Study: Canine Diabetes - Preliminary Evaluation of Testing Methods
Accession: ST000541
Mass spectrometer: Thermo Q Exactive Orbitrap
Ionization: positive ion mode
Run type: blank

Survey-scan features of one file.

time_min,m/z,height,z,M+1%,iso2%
0.06,125.071,8.1e5,-,-,-
0.06,98.014,5.1e7,-,-,-
0.06,181.988,2.8e7,-,-,-
0.06,212.118,2.0e7,1,13,-
0.06,197.000,1.6e7,1,7,-
0.06,434.229,1.6e7,1,28,-
0.06,121.051,4.3e6,-,-,-
0.06,172.956,2.2e6,-,-,-
0.06,77.500,2.0e6,1,12,-
0.06,127.072,2.0e6,-,-,-
0.06,74.096,1.8e6,-,-,-
0.06,153.993,1.6e6,-,-,-
0.06,286.891,9.4e5,-,-,-
0.06,174.953,7.9e5,-,-,-
0.06,130.050,7.8e5,-,-,-
0.06,199.975,7.5e5,-,-,-
0.06,111.020,1.1e8,-,-,-
0.06,112.018,4.4e7,-,-,-
0.06,99.512,1.1e7,-,-,-
0.06,131.533,1.1e7,-,-,-
0.06,90.507,1.0e7,-,-,-
0.06,113.016,5.8e6,-,-,-
0.06,100.510,4.7e6,-,-,-
0.06,186.980,4.6e6,1,7,12
0.06,111.519,4.6e6,-,-,-
0.06,132.531,4.6e6,-,-,-
0.06,91.504,3.8e6,-,-,-
0.06,369.351,2.9e6,-,-,-
0.06,114.016,1.8e6,-,-,-
0.06,282.910,1.8e6,1,19,-
0.06,124.087,1.8e6,-,-,-
0.06,101.071,1.7e6,-,-,-
0.06,327.918,1.7e6,-,-,-
0.06,139.988,1.5e6,-,-,-
0.06,100.011,1.3e6,-,-,-
0.06,247.166,9.8e5,-,-,-
0.06,140.995,9.4e5,-,-,-
0.06,205.017,8.4e5,-,-,-
0.06,163.991,8.3e5,-,-,-
0.06,213.982,8.0e5,-,-,-
0.06,100.014,7.9e5,-,-,-
0.06,185.982,7.8e5,-,-,-
0.06,133.530,7.7e5,-,-,-
0.06,120.015,7.6e5,-,-,-
0.06,228.007,6.9e5,-,-,-
0.06,147.976,6.9e5,-,-,-
0.07,94.045,2.1e6,-,-,-
0.07,132.035,1.1e6,-,-,-
0.07,91.008,8.1e5,-,-,-
0.07,101.509,6.9e5,-,-,-
0.07,110.020,6.6e8,-,-,-
0.07,98.512,2.2e8,-,-,-
0.07,182.985,1.5e8,1,5,7
0.07,89.507,1.5e8,-,-,-
0.07,110.521,6.6e7,1,12,5
0.07,102.034,6.1e7,-,-,-
0.07,109.023,4.3e7,-,-,-
0.07,141.958,3.0e7,1,2,3
0.07,154.990,2.1e7,1,3,3
0.07,97.515,1.5e7,-,-,-
0.07,99.014,1.3e7,-,-,-
0.07,122.547,9.4e6,-,-,-
0.07,180.989,9.4e6,-,-,-
0.07,88.509,9.1e6,-,-,-
0.07,167.012,8.5e6,1,5,-
0.07,90.009,7.5e6,-,-,-
0.07,77.999,7.1e6,-,-,-
0.07,328.915,6.9e6,1,13,5
0.07,224.011,5.7e6,1,8,31
0.07,102.535,5.5e6,-,-,-
0.07,83.060,4.6e6,1,8,-
0.07,130.533,4.6e6,-,-,-
0.07,138.995,4.0e6,-,-,-
0.07,287.888,4.0e6,1,13,-
0.07,117.028,3.6e6,-,-,-
0.07,148.474,2.5e6,-,-,-
0.07,119.025,2.5e6,-,-,-
0.07,139.963,1.9e6,-,-,-
0.07,300.920,1.8e6,1,14,24
0.07,168.987,1.5e6,-,-,-
0.07,162.998,1.4e6,-,-,-
0.07,152.995,1.3e6,-,-,-
0.07,326.920,1.1e6,-,-,-
0.07,154.485,1.0e6,-,-,-
0.07,234.956,8.9e5,-,-,-
0.07,196.016,8.6e5,-,-,-
0.07,105.520,7.5e5,-,-,-
0.07,137.987,7.4e5,-,-,-
0.07,138.495,7.3e5,-,-,-
0.07,113.963,9.6e6,1,3,2
0.07,124.039,1.1e6,-,-,-
0.07,130.522,7.7e5,-,-,-
0.08,171.993,2.9e6,-,-,-
0.08,199.987,2.0e6,-,-,-
0.08,130.966,1.0e6,-,-,-
0.15,101.060,1.1e7,-,-,-
0.15,85.065,2.3e6,1,6,-
0.15,141.127,1.4e6,-,-,-
0.15,85.028,1.3e6,-,-,-
0.15,116.079,9.4e5,-,-,-
